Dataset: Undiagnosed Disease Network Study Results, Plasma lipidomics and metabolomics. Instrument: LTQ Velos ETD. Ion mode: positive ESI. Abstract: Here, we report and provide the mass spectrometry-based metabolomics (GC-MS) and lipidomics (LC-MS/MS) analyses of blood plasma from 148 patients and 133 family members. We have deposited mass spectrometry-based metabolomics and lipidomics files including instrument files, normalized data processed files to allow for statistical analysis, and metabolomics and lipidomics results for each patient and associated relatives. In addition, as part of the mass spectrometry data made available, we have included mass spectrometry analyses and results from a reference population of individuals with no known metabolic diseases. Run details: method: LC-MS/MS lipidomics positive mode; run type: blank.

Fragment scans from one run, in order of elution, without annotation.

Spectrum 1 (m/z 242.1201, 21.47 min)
mz=168.9309 int=0.22
mz=182.0712 int=0.56
mz=183.0388 int=0.16
mz=186.1266 int=0.12
mz=199.0421 int=0.11
mz=200.0481 int=0.30
mz=206.2620 int=0.14
mz=207.2326 int=0.15
mz=224.1731 int=1.00
mz=225.2094 int=0.47

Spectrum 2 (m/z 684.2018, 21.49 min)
mz=149.0448 int=0.28
mz=221.0844 int=0.44
mz=225.0428 int=0.27
mz=281.0511 int=0.19
mz=285.0097 int=0.16
mz=341.0176 int=1.00
mz=355.0699 int=0.68
mz=359.0285 int=0.67
mz=400.9843 int=0.17
mz=429.0884 int=0.42

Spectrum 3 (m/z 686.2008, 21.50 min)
mz=149.0449 int=0.51
mz=221.0844 int=0.64
mz=341.0175 int=0.95
mz=342.0180 int=0.54
mz=343.0156 int=1.00
mz=355.0698 int=0.60
mz=357.0677 int=0.70
mz=359.0288 int=0.58
mz=361.0264 int=0.66
mz=431.0868 int=0.51

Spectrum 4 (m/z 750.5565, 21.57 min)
mz=663.4374 int=1.00
mz=665.2906 int=0.37
mz=687.5027 int=0.31
mz=690.4484 int=0.41
mz=692.3032 int=0.65
mz=714.6866 int=0.23
mz=715.6121 int=0.54
mz=731.9252 int=0.50
mz=732.7177 int=0.55
mz=733.5422 int=0.39

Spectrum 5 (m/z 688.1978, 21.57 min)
mz=149.0449 int=0.44
mz=221.0842 int=0.40
mz=223.0802 int=0.34
mz=341.0169 int=0.36
mz=342.0184 int=0.37
mz=343.0152 int=1.00
mz=344.0155 int=0.41
mz=345.0139 int=0.37
mz=357.0675 int=0.66
mz=361.0256 int=0.74

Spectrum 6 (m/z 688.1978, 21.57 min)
mz=343.0134 int=0.14
mz=357.1363 int=0.21
mz=358.0309 int=0.09
mz=359.0884 int=0.09
mz=429.0583 int=0.15
mz=430.0693 int=0.30
mz=431.0652 int=1.00
mz=432.0677 int=0.58
mz=433.0445 int=0.77
mz=669.6007 int=0.09

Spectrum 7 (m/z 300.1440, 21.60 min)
mz=176.1237 int=0.10
mz=198.1670 int=0.13
mz=198.8594 int=0.23
mz=200.1760 int=0.10
mz=219.1791 int=0.15
mz=228.1093 int=0.11
mz=237.2503 int=0.23
mz=242.2261 int=0.31
mz=282.1405 int=0.61
mz=283.1988 int=1.00

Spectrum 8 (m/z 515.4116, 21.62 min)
mz=114.9228 int=0.02
mz=142.9082 int=0.12
mz=329.1291 int=1.00
mz=347.1288 int=0.11

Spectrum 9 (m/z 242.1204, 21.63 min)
mz=159.0971 int=0.11
mz=169.0140 int=0.18
mz=181.1119 int=0.16
mz=182.0599 int=1.00
mz=183.1114 int=0.21
mz=199.1306 int=0.09
mz=200.1305 int=0.17
mz=206.1426 int=0.29
mz=223.9536 int=0.82
mz=225.1213 int=0.31

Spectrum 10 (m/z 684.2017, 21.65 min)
mz=149.0448 int=0.25
mz=221.0843 int=0.45
mz=225.0428 int=0.26
mz=281.0512 int=0.19
mz=285.0096 int=0.16
mz=341.0175 int=1.00
mz=355.0698 int=0.64
mz=359.0285 int=0.66
mz=400.9839 int=0.16
mz=429.0883 int=0.39

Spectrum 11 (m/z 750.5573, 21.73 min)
mz=663.2278 int=0.80
mz=665.2316 int=0.49
mz=686.5892 int=0.22
mz=690.5598 int=0.43
mz=692.3550 int=0.57
mz=714.3248 int=0.30
mz=715.4910 int=0.37
mz=731.5275 int=0.29
mz=732.5679 int=1.00
mz=733.4561 int=0.23

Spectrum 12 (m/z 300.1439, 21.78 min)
mz=200.1371 int=0.19
mz=210.1417 int=0.15
mz=212.1883 int=0.20
mz=227.1680 int=0.16
mz=240.2458 int=0.24
mz=244.1584 int=0.20
mz=254.2389 int=0.30
mz=257.9046 int=0.33
mz=282.1475 int=0.97
mz=283.1865 int=1.00

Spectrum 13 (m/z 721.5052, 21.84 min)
mz=465.1549 int=0.22
mz=605.3173 int=0.20
mz=636.0845 int=0.63
mz=647.4150 int=0.26
mz=660.9112 int=0.38
mz=661.5204 int=1.00
mz=663.2784 int=0.28
mz=702.5300 int=0.32
mz=703.5112 int=0.96
mz=704.4659 int=0.76

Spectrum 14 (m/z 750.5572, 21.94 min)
mz=663.3718 int=0.60
mz=665.4932 int=0.45
mz=689.5275 int=0.25
mz=690.5150 int=0.34
mz=691.5204 int=0.24
mz=692.3393 int=0.23
mz=715.7021 int=0.28
mz=731.5259 int=0.32
mz=732.5700 int=1.00
mz=733.5402 int=0.34

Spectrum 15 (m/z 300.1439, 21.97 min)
mz=115.0061 int=0.09
mz=134.9980 int=0.09
mz=167.1582 int=0.08
mz=174.1126 int=0.12
mz=210.0176 int=0.10
mz=240.0614 int=0.44
mz=247.2916 int=0.14
mz=254.1875 int=0.17
mz=258.1379 int=0.09
mz=283.2596 int=1.00

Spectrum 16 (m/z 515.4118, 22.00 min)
mz=142.8753 int=0.10
mz=329.1315 int=1.00
mz=347.1075 int=0.11

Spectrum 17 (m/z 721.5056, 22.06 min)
mz=591.3665 int=0.13
mz=636.2775 int=0.37
mz=661.3832 int=0.43
mz=662.2682 int=0.13
mz=663.3105 int=0.20
mz=685.3401 int=0.30
mz=691.4193 int=0.13
mz=702.5850 int=0.29
mz=703.5301 int=1.00
mz=704.5629 int=0.50

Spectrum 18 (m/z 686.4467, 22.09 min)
mz=429.1135 int=0.19
mz=431.1426 int=0.41
mz=601.1074 int=0.17
mz=627.5717 int=0.18
mz=656.4349 int=0.22
mz=667.6068 int=0.23
mz=668.4843 int=0.75
mz=669.4376 int=1.00

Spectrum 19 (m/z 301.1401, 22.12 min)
mz=136.9214 int=0.10
mz=159.0887 int=0.10
mz=175.0884 int=0.12
mz=187.1374 int=0.14
mz=213.0479 int=0.13
mz=240.1407 int=1.00
mz=241.0704 int=0.34
mz=245.1293 int=0.12
mz=255.1844 int=0.17
mz=283.2520 int=0.42

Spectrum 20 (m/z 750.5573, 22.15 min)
mz=663.3254 int=1.00
mz=665.0228 int=0.31
mz=687.0981 int=0.22
mz=689.4153 int=0.26
mz=690.3934 int=0.40
mz=692.3707 int=0.21
mz=714.5927 int=0.20
mz=715.5100 int=0.30
mz=732.6004 int=0.82
mz=733.6087 int=0.44

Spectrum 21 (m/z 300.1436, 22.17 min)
mz=114.0205 int=0.16
mz=199.2413 int=0.14
mz=226.2435 int=0.20
mz=240.1350 int=0.14
mz=241.0162 int=0.18
mz=245.1076 int=0.18
mz=254.2057 int=0.26
mz=265.0059 int=0.68
mz=282.2606 int=0.57
mz=283.2124 int=1.00

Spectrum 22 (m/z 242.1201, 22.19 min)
mz=98.0960 int=0.12
mz=169.0938 int=0.23
mz=182.0799 int=1.00
mz=183.0435 int=0.11
mz=196.1893 int=0.21
mz=199.1664 int=0.10
mz=200.0798 int=0.37
mz=207.1742 int=0.10
mz=224.1711 int=0.71
mz=225.1247 int=0.39

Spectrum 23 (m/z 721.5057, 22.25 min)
mz=591.2994 int=0.15
mz=636.2382 int=0.43
mz=647.4785 int=0.15
mz=660.9165 int=0.23
mz=661.6124 int=0.73
mz=663.4686 int=0.23
mz=694.5598 int=0.28
mz=702.6998 int=0.20
mz=703.5650 int=1.00
mz=704.5247 int=0.31

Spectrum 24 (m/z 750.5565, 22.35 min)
mz=662.9914 int=0.23
mz=663.5963 int=0.40
mz=665.3170 int=0.40
mz=687.3170 int=0.29
mz=689.4412 int=0.21
mz=690.6018 int=0.35
mz=715.5674 int=0.31
mz=731.7451 int=0.29
mz=732.6562 int=1.00
mz=733.6545 int=0.27

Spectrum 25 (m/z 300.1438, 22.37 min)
mz=136.8893 int=0.18
mz=154.9980 int=0.23
mz=164.9149 int=0.21
mz=181.1469 int=0.23
mz=197.1014 int=0.16
mz=240.2449 int=0.33
mz=254.2353 int=0.34
mz=266.2550 int=0.25
mz=282.1810 int=0.79
mz=283.2156 int=1.00

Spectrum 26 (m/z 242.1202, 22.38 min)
mz=129.0873 int=0.17
mz=169.1002 int=0.21
mz=181.9887 int=1.00
mz=182.9618 int=0.25
mz=196.1137 int=0.18
mz=198.0652 int=0.13
mz=200.1005 int=0.18
mz=223.0904 int=0.13
mz=224.0747 int=0.85
mz=225.1000 int=0.32

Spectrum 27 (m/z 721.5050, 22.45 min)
mz=636.3334 int=0.39
mz=660.7465 int=0.15
mz=661.4545 int=0.76
mz=663.3987 int=0.23
mz=685.5195 int=0.29
mz=686.5006 int=0.13
mz=694.6413 int=0.33
mz=702.5668 int=0.40
mz=703.5200 int=1.00
mz=704.4892 int=0.35

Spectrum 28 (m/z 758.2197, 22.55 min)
mz=147.0656 int=0.18
mz=149.0449 int=0.58
mz=221.0844 int=0.48
mz=225.0429 int=0.27
mz=281.0512 int=1.00
mz=299.0616 int=0.66
mz=341.0176 int=0.71
mz=355.0699 int=0.45
mz=359.0286 int=0.50
mz=415.0368 int=0.60

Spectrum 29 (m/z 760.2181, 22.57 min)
mz=149.0448 int=0.88
mz=221.0843 int=0.59
mz=281.0511 int=1.00
mz=282.0514 int=0.40
mz=283.0483 int=0.50
mz=299.0616 int=0.67
mz=341.0175 int=0.62
mz=343.0155 int=0.48
mz=359.0285 int=0.42
mz=417.0344 int=0.52

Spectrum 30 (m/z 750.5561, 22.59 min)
mz=663.2791 int=0.80
mz=665.2236 int=0.36
mz=687.5117 int=0.43
mz=690.4688 int=0.23
mz=692.3563 int=0.28
mz=715.6378 int=0.26
mz=723.6883 int=0.38
mz=731.4142 int=0.39
mz=732.4565 int=1.00
mz=733.6105 int=0.31

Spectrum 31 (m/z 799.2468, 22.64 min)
mz=547.3393 int=0.67
mz=711.4634 int=0.18
mz=739.7903 int=0.68
mz=740.8646 int=0.20
mz=741.6786 int=0.22
mz=763.7120 int=0.21
mz=765.5446 int=0.20
mz=766.5782 int=0.17
mz=780.8121 int=0.70
mz=781.7127 int=1.00

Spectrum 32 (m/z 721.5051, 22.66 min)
mz=636.4075 int=0.31
mz=660.7704 int=0.20
mz=661.4331 int=0.63
mz=663.3886 int=0.33
mz=665.3938 int=0.20
mz=685.5698 int=0.21
mz=694.5659 int=0.33
mz=702.7147 int=0.50
mz=703.5469 int=1.00
mz=704.6145 int=0.40

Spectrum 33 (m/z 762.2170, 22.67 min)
mz=281.0286 int=0.62
mz=282.0522 int=0.62
mz=283.0505 int=1.00
mz=431.0969 int=0.60
mz=432.0409 int=0.36
mz=433.1285 int=0.34
mz=505.0772 int=0.95
mz=506.1522 int=0.72
mz=507.0583 int=0.78
mz=744.7486 int=0.42

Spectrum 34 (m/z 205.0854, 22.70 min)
mz=104.0703 int=0.15
mz=111.0140 int=0.06
mz=113.9000 int=0.07
mz=124.8864 int=0.07
mz=154.1577 int=0.06
mz=187.1115 int=0.08
mz=199.1689 int=0.07
mz=205.0861 int=1.00

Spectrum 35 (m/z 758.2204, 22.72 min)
mz=149.0448 int=0.60
mz=221.0843 int=0.48
mz=225.0428 int=0.26
mz=239.0952 int=0.17
mz=281.0510 int=1.00
mz=299.0616 int=0.63
mz=341.0175 int=0.71
mz=355.0698 int=0.47
mz=359.0286 int=0.48
mz=415.0366 int=0.54

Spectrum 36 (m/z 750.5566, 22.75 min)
mz=451.3184 int=0.25
mz=479.2690 int=0.24
mz=663.4784 int=0.32
mz=665.1639 int=0.29
mz=690.4355 int=0.38
mz=692.2548 int=0.29
mz=715.4829 int=0.34
mz=731.8824 int=0.23
mz=732.5668 int=1.00
mz=733.5527 int=0.39

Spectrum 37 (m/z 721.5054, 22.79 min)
mz=117.9533 int=0.59
mz=149.9756 int=0.52
mz=201.8490 int=0.56
mz=277.1805 int=0.55
mz=422.8013 int=0.60
mz=500.5841 int=0.59
mz=517.5452 int=0.54
mz=667.4925 int=1.00
mz=681.9434 int=0.59
mz=711.2641 int=0.67

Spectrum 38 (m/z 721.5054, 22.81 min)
mz=591.3787 int=0.26
mz=636.2662 int=0.51
mz=636.9584 int=0.16
mz=661.4178 int=0.92
mz=662.9380 int=0.19
mz=685.6395 int=0.30
mz=694.6277 int=0.25
mz=702.5396 int=0.27
mz=703.5937 int=1.00
mz=704.5184 int=0.56

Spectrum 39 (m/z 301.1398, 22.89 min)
mz=170.9310 int=0.11
mz=175.0675 int=0.11
mz=185.0490 int=0.12
mz=197.2174 int=0.38
mz=213.1634 int=0.23
mz=241.1378 int=0.21
mz=245.0655 int=0.33
mz=255.2597 int=0.23
mz=283.2450 int=1.00
mz=284.2199 int=0.25

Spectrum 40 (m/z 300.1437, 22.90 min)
mz=81.0948 int=0.13
mz=137.0287 int=0.18
mz=204.1971 int=0.10
mz=240.1632 int=0.38
mz=241.0045 int=0.24
mz=257.8754 int=0.18
mz=264.2717 int=0.13
mz=265.1339 int=0.11
mz=282.1052 int=0.50
mz=283.1618 int=1.00

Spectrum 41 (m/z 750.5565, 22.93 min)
mz=663.4344 int=0.42
mz=686.9761 int=0.32
mz=689.7242 int=0.24
mz=690.6315 int=0.25
mz=692.3051 int=0.36
mz=714.0215 int=0.24
mz=715.5469 int=0.44
mz=731.7298 int=0.29
mz=732.5995 int=1.00
mz=733.4874 int=0.35

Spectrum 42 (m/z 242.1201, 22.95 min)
mz=172.9105 int=0.10
mz=181.1562 int=0.18
mz=182.0306 int=1.00
mz=184.1505 int=0.11
mz=196.2028 int=0.15
mz=200.1210 int=0.17
mz=206.2539 int=0.14
mz=223.2127 int=0.26
mz=224.1422 int=0.83
mz=225.2172 int=0.20

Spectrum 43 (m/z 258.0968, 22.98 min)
mz=128.0767 int=0.18
mz=128.9512 int=0.10
mz=181.1282 int=0.10
mz=186.1409 int=0.12
mz=198.2547 int=0.17
mz=199.1750 int=0.17
mz=216.1501 int=0.19
mz=240.2391 int=0.57
mz=241.1281 int=1.00
mz=241.8338 int=0.11

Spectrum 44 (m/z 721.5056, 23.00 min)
mz=109.8699 int=0.71
mz=123.0415 int=0.72
mz=123.1172 int=0.82
mz=295.3562 int=0.66
mz=371.1667 int=0.79
mz=549.3171 int=1.00
mz=605.3823 int=0.99
mz=667.4760 int=0.81
mz=701.9048 int=0.67
mz=713.0516 int=0.76

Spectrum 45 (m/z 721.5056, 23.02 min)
mz=591.4084 int=0.20
mz=633.3118 int=0.23
mz=636.3957 int=0.29
mz=661.3088 int=1.00
mz=675.5715 int=0.14
mz=685.5385 int=0.28
mz=694.5775 int=0.20
mz=702.5626 int=0.34
mz=703.5420 int=0.94
mz=704.5171 int=0.55

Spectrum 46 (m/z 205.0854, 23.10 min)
mz=95.1229 int=0.03
mz=105.0464 int=0.05
mz=119.1489 int=0.03
mz=123.1166 int=0.03
mz=135.1280 int=0.05
mz=147.1298 int=0.02
mz=148.9799 int=1.00
mz=159.1781 int=0.02
mz=163.1509 int=0.05
mz=164.0111 int=0.15

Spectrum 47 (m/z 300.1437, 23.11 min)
mz=182.1104 int=0.12
mz=218.1623 int=0.16
mz=221.2333 int=0.10
mz=223.2708 int=0.12
mz=225.2275 int=0.10
mz=240.1938 int=0.11
mz=241.1291 int=0.17
mz=258.2935 int=0.12
mz=282.3192 int=1.00
mz=283.3128 int=0.31

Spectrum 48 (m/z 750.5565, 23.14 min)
mz=662.6093 int=0.27
mz=663.4514 int=0.36
mz=687.5021 int=0.34
mz=690.3459 int=0.43
mz=692.3621 int=0.42
mz=714.6545 int=0.26
mz=715.6171 int=0.49
mz=731.5884 int=0.20
mz=732.6520 int=1.00
mz=733.6130 int=0.56

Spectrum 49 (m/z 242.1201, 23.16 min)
mz=122.9442 int=0.14
mz=169.0586 int=0.13
mz=182.0179 int=0.76
mz=183.1003 int=0.16
mz=196.2413 int=0.13
mz=200.0779 int=0.27
mz=201.0776 int=0.11
mz=223.2711 int=0.12
mz=224.1235 int=1.00
mz=225.1997 int=0.54

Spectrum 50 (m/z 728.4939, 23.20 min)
mz=668.4161 int=0.24
mz=670.5434 int=0.20
mz=680.4899 int=0.15
mz=698.3842 int=0.34
mz=699.4673 int=0.40
mz=709.6401 int=0.39
mz=710.4570 int=0.98
mz=711.4247 int=1.00

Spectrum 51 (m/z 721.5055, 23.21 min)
mz=93.9066 int=0.49
mz=156.8903 int=0.48
mz=232.2090 int=0.53
mz=246.2237 int=0.55
mz=371.1614 int=0.88
mz=544.3787 int=0.67
mz=561.9199 int=0.59
mz=605.3761 int=1.00
mz=667.4814 int=0.86

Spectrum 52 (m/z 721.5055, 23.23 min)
mz=633.3669 int=0.28
mz=636.3035 int=0.39
mz=661.4644 int=0.93
mz=662.4541 int=0.28
mz=663.3619 int=0.28
mz=685.3505 int=0.47
mz=686.5789 int=0.23
mz=702.5573 int=0.40
mz=703.4761 int=1.00
mz=704.4602 int=0.55

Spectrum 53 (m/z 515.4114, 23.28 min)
mz=142.8832 int=0.11
mz=329.1084 int=1.00
mz=347.1067 int=0.11

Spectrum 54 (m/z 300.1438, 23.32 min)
mz=154.0411 int=0.10
mz=169.0104 int=0.11
mz=179.0039 int=0.32
mz=240.1822 int=0.46
mz=242.0850 int=0.22
mz=256.1691 int=0.11
mz=265.1870 int=0.10
mz=271.9331 int=0.16
mz=282.1744 int=1.00
mz=283.2763 int=0.72

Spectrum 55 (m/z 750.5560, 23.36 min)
mz=663.4096 int=0.40
mz=665.4111 int=0.32
mz=687.4863 int=0.19
mz=690.5059 int=0.28
mz=692.3754 int=0.22
mz=714.4154 int=0.17
mz=715.6655 int=0.25
mz=731.6635 int=0.18
mz=732.6395 int=1.00
mz=733.4972 int=0.30

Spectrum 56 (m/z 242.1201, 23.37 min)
mz=168.9955 int=0.30
mz=182.0611 int=0.92
mz=183.0775 int=0.30
mz=196.2002 int=0.25
mz=200.1127 int=0.11
mz=200.8345 int=0.09
mz=206.1171 int=0.13
mz=222.8657 int=0.15
mz=224.0692 int=1.00
mz=225.1438 int=0.39

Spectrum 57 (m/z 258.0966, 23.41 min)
mz=157.9788 int=0.06
mz=183.1318 int=0.09
mz=194.1025 int=0.08
mz=198.1750 int=0.18
mz=199.0964 int=0.06
mz=202.1369 int=0.06
mz=216.1606 int=0.06
mz=218.0514 int=0.06
mz=240.2325 int=0.71
mz=241.1967 int=1.00

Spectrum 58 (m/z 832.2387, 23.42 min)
mz=149.0448 int=0.31
mz=221.0843 int=0.48
mz=225.0429 int=0.16
mz=281.0511 int=0.47
mz=285.0096 int=0.20
mz=299.0615 int=0.30
mz=341.0176 int=0.27
mz=355.0698 int=1.00
mz=359.0285 int=0.18
mz=415.0368 int=0.25

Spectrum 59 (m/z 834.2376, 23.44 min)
mz=149.0447 int=0.67
mz=221.0842 int=0.81
mz=225.0427 int=0.28
mz=239.0945 int=0.24
mz=281.0508 int=0.69
mz=299.0614 int=0.43
mz=341.0175 int=0.30
mz=355.0698 int=1.00
mz=356.0700 int=0.52
mz=357.0672 int=0.68

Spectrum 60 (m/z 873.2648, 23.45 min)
mz=309.3022 int=0.24
mz=784.9106 int=0.16
mz=812.7191 int=0.48
mz=813.7217 int=0.47
mz=814.8735 int=0.17
mz=826.7014 int=0.41
mz=836.8276 int=0.19
mz=854.8531 int=1.00
mz=855.8611 int=0.70
mz=856.5521 int=0.20
